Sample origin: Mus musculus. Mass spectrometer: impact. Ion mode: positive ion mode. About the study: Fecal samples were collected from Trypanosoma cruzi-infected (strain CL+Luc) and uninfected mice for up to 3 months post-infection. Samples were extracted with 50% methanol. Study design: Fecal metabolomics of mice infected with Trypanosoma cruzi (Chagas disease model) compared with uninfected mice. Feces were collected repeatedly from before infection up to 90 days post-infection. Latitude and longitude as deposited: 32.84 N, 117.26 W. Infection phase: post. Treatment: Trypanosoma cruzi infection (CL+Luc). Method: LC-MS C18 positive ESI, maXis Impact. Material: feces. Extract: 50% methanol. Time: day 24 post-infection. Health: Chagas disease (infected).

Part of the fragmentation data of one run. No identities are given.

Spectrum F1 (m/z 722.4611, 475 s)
>50% at m/z 722.463.
5-20% at m/z 117.096	175.138.
<5% at m/z 667.388	233.177	157.107	157.124	551.297	389.253	609.346	186.126	313.189	291.218	319.134	447.298	87.049	131.073	83.093	435.213	115.078	176.143	180.091	89.065.

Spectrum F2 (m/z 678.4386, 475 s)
>50% at m/z 678.436.
5-20% at m/z 117.095.
<5% at m/z 175.139	157.108	87.050	642.428	649.431	103.044	233.178	131.075	186.125	675.462	99.085	521.291	642.927	389.256	405.211	463.249	676.885	331.212	313.197	676.433	115.081	675.413	579.336	191.095	371.247	447.292.

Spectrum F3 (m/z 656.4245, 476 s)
>50% at m/z 656.423.
5-20% at m/z 117.096.
<5% at m/z 175.139	620.417	627.922	361.186	621.419	620.917	477.273	535.307	419.226	593.350	157.122	313.199	447.298	131.074	331.215	233.175	389.255	627.418	186.125	119.074	176.142	371.247.

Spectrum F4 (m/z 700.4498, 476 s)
>50% at m/z 700.449.
5-20% at m/z 117.095.
<5% at m/z 175.137	449.239	233.180	391.198	671.458	681.406	103.044	186.127	313.198	131.077	157.109	664.940	505.340	507.282	371.242	331.207	115.081	87.048	235.119	99.084	565.325	671.943	133.090	447.290	389.251	698.458.

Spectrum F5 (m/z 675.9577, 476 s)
>50% at m/z 117.095	672.444	175.136.
20-50% at m/z 233.180	672.961	108.091	157.127	99.085	637.379	649.444	463.258	313.201	447.299	579.337	405.208	347.171	115.080	186.124	642.431	87.050	255.155	521.296.
5-20% at m/z 215.148	563.371	389.251	103.043	133.091	131.073.

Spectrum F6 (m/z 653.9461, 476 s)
>50% at m/z 175.136	117.096	627.427	255.156.
20-50% at m/z 131.075	620.915	419.223	186.128	651.398	593.353	233.177	361.184	535.310	627.922	313.200	157.129	620.409	477.268	291.215	650.440	87.051	478.273	389.248	99.087.
5-20% at m/z 157.105	650.929	215.146	536.323.

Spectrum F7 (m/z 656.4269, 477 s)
>50% at m/z 656.423.
5-20% at m/z 117.095.
<5% at m/z 175.135	361.186	627.420	593.345	651.387	233.177	477.267	186.129	419.228	620.415	303.145	535.315	313.199	389.252	620.922	115.080	628.428	99.084	594.355	447.298	627.930	108.090	131.073	505.341	87.052	103.043.

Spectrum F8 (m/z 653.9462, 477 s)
>50% at m/z 117.096	175.136.
20-50% at m/z 233.179	650.438	593.352	477.268	419.230	103.044	651.389	87.051	627.424	157.107	620.919	620.412	627.918	131.074	361.190	535.304	594.357	652.399	303.143	205.109.
5-20% at m/z 147.070	650.932	186.128	331.213	429.279	505.339.

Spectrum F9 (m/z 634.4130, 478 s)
>50% at m/z 634.410.
<5% at m/z 175.137	117.096	598.410	313.201	631.446	103.044	605.914	447.295	607.367	605.416	598.894	331.212	186.126	131.075	234.182	317.161	108.093	87.050	375.197	433.239	631.407	491.286	255.162	157.104	233.182	549.327	157.127.

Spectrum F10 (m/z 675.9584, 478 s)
>50% at m/z 672.451	117.095	175.137.
20-50% at m/z 233.178	672.949	103.043	405.206	313.202	87.050	674.447	186.128	637.378	463.254	157.128	131.074	133.088	191.094	157.108	673.415.
5-20% at m/z 579.342	331.208	649.439	671.943	99.086	638.382	581.343	447.295	137.113.

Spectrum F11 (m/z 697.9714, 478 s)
>50% at m/z 694.465.
20-50% at m/z 694.963	117.095.
5-20% at m/z 693.967	233.180	695.453	157.108	389.249	695.978	664.909	694.368	449.238	133.087	367.197	507.276	215.149	696.471	131.074	681.404	664.392	313.202	158.078	391.198	682.403	333.159	447.299	177.119	671.457.

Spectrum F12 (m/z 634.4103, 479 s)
>50% at m/z 634.411.
<5% at m/z 117.096	175.137	605.402	375.200	433.243	607.365	103.044	157.125	549.330	233.178	99.085	605.912	491.282	157.106	186.131	389.253	313.201	255.161	447.299	505.334	87.048	115.083	317.162	371.240	291.218	492.287	331.206.

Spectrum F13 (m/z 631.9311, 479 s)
>50% at m/z 175.138	117.096	433.247	375.201.
20-50% at m/z 605.399	628.416	313.204	492.298	389.252	447.298	607.365	549.329	491.290	608.360	233.177	605.910	186.126	99.084	331.210	317.159	157.128	255.158.
5-20% at m/z 103.042	133.090	108.092	550.331	87.049	434.242.

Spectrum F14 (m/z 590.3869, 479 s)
>50% at m/z 590.384.
20-50% at m/z 554.372	554.873.
5-20% at m/z 555.377	131.075	117.096.
<5% at m/z 447.292	389.249	403.240	175.136	273.167	555.877	331.218	505.337	587.403	563.380.

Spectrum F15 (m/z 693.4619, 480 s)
>50% at m/z 693.459.
5-20% at m/z 691.457	117.095	689.923	690.437	175.137	131.074	656.427.
<5% at m/z 233.176	551.347	133.092	656.925	389.250	87.050	609.396	157.126	667.421	313.204	377.216	186.124	429.280	447.283	681.396	371.238.

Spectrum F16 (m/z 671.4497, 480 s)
>50% at m/z 671.445.
5-20% at m/z 117.095	667.916	668.414	175.137	331.211	634.411	131.075	233.180.
<5% at m/z 668.923	103.043	157.128	133.091	623.412	634.905	87.049	157.107	186.129	447.292	391.234	637.377	505.330	463.258	635.405	177.116	580.343	371.248	521.299.

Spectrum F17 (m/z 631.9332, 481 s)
>50% at m/z 605.410	117.096	628.423	175.137	491.285	433.243	186.129	103.044	605.910	375.200.
20-50% at m/z 549.322	607.372	628.919	99.085	161.086	157.125	131.074	331.210	313.200	389.251	629.425	115.081	447.296	255.163	87.050	353.229	233.183	133.090.

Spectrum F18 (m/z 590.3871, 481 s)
>50% at m/z 590.384.
20-50% at m/z 554.372	554.878.
5-20% at m/z 555.377	117.094	131.075	532.686.
<5% at m/z 555.883	157.127	313.214	331.217	587.396	389.258	533.020	588.527	403.216	563.368.

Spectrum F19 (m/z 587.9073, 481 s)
>50% at m/z 554.371	554.877.
20-50% at m/z 131.076.
5-20% at m/z 89.065	555.383	133.090	175.141	584.863	327.174	371.241	117.096	343.199.

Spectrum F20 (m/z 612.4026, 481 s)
>50% at m/z 612.398.
<5% at m/z 583.399	175.139	131.077	447.295	117.096	583.898	331.218	576.887	505.328	576.381	389.256	584.396	157.126	117.060	389.218	101.104	552.365	115.079	157.106.

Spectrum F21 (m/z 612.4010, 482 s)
>50% at m/z 612.400.
5-20% at m/z 117.096.
<5% at m/z 583.392	583.896	175.138	563.346	389.218	447.255	505.308	233.180	331.179	117.060	331.212	87.049	584.895	131.075	389.264	115.079	576.881	255.157	576.393	390.224	313.199.

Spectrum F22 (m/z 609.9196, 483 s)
>50% at m/z 583.394	583.890	117.097.
20-50% at m/z 389.218	447.258	505.299	175.136	117.060	233.176	389.254	607.048	331.180	563.343	606.723	564.344	606.412	607.393	99.087	157.108	115.081	584.394	331.219.
5-20% at m/z 255.159	606.910.

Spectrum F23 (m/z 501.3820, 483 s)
>50% at m/z 501.379.
5-20% at m/z 499.377	499.345.
<5% at m/z 322.868	499.289.

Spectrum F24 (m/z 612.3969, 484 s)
>50% at m/z 612.397.
<5% at m/z 583.394	117.095	447.258	175.136	389.216	583.896	563.345	389.252	117.060	584.392	505.302	115.080	371.236	157.126	331.176	313.201	233.180	175.101	429.241	487.332	108.091	118.098	255.162	429.282	545.365	584.893	313.170.

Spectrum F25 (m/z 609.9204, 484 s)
>50% at m/z 583.390	583.897	175.137	117.096.
20-50% at m/z 117.060	505.302	447.261	157.107	563.339	389.217	175.103	313.199	233.178.
5-20% at m/z 564.339	607.053	584.410	115.081	87.049	331.181	606.913	548.029	607.354	81.036	176.139	390.212	607.454	313.173	186.126.

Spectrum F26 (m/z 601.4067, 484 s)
>50% at m/z 337.207.
20-50% at m/z 117.059	319.198	338.212.
5-20% at m/z 175.137	389.216	117.096	325.217	563.343	447.258	355.214	115.081	505.300	598.372	561.866	598.417	108.091	133.090	599.415	597.876	448.274	599.370.
<5% at m/z 506.300	598.878	371.203.

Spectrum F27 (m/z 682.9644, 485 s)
>50% at m/z 679.445	131.075	679.513.
20-50% at m/z 680.515	649.932	649.428	680.435	117.096.
5-20% at m/z 650.423	175.138	679.943	233.179	643.417.

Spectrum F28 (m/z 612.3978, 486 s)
>50% at m/z 612.397.
<5% at m/z 583.392	117.095	583.895	447.260	175.136	389.250	563.344	389.222	505.326	157.127	505.300	117.057	313.207	584.392	448.257	157.108	99.084	429.248	506.298	186.112	331.190	233.179	371.238	610.716	193.115.

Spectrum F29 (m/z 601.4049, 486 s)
>50% at m/z 337.208.
5-20% at m/z 338.212	319.199	325.217	117.059	389.214	563.338	355.215	447.257	505.297	117.096	233.178	313.168.
<5% at m/z 599.394	99.087	597.882	564.339	598.910	89.064	115.081	598.446	87.050	175.134	131.076	506.326.

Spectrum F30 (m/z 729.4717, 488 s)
>50% at m/z 729.473.
5-20% at m/z 117.095	175.137.
<5% at m/z 681.399	389.257	186.127	623.363	99.084	115.079	449.234	233.178	507.280	447.295	157.128	391.193	333.155	131.074	157.104	371.242	133.092	700.474	313.204	158.078	487.325	137.111	108.091	700.972	565.314.
